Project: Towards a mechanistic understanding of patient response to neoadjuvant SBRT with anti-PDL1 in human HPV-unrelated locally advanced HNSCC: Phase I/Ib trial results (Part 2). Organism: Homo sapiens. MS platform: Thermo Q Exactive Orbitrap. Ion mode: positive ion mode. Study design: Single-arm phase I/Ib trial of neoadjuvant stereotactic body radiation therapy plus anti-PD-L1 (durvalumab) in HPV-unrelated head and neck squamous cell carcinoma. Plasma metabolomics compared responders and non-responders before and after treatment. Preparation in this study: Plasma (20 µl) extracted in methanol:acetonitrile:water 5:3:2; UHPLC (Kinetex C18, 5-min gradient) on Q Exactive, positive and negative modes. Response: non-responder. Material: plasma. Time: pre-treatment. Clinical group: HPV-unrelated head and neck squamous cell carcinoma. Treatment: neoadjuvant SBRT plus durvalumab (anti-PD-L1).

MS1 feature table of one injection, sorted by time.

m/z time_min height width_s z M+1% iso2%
166.086 1.84 4.7e4 5 - - -
174.953 1.84 4.3e4 5 - - -
153.993 1.84 3.6e5 7 - - -
366.071 1.84 3.1e5 2 - - -
196.017 1.84 2.6e5 6 - - -
206.081 1.84 2.2e5 2 - - -
338.232 1.84 2.2e5 2 - - -
91.504 1.84 2.2e5 9 - - -
200.070 1.84 1.9e5 2 - - -
358.258 1.84 1.7e5 2 - - -
202.216 1.84 1.6e5 1 - - -
98.013 1.84 1.5e5 11 - - -
109.022 1.84 1.5e5 7 - - -
130.522 1.84 1.3e5 6 - - -
81.070 1.84 1.3e5 3 - - -
251.185 1.84 1.1e5 2 - - -
227.175 1.84 9.3e4 1 - - -
177.539 1.84 9.2e4 2 - - -
108.023 1.84 8.9e4 8 - - -
142.991 1.84 8.9e4 4 - - -
167.107 1.84 7.5e4 8 - - -
140.951 1.84 7.3e4 6 - - -
207.174 1.84 7.3e4 2 - - -
97.514 1.84 7.1e4 3 - - -
192.022 1.84 7.0e4 6 - - -
98.096 1.84 7.0e4 8 - - -
195.020 1.84 6.1e4 6 - - -
274.183 1.85 8.9e4 1 - - -
152.070 1.85 8.2e4 4 - - -
108.067 1.85 5.3e4 6 - - -
122.060 1.85 5.2e4 4 - - -
439.166 1.85 2.0e5 2 - - -
546.254 1.85 1.0e5 2 - - -
487.030 1.85 1.0e5 1 - - -
446.004 1.85 9.9e4 1 - - -
198.149 1.85 7.1e4 2 - - -
197.081 1.85 5.8e4 2 - - -
339.141 1.85 4.0e4 2 - - -
334.185 1.86 1.2e5 3 - - -
247.035 1.86 7.9e4 3 - - -
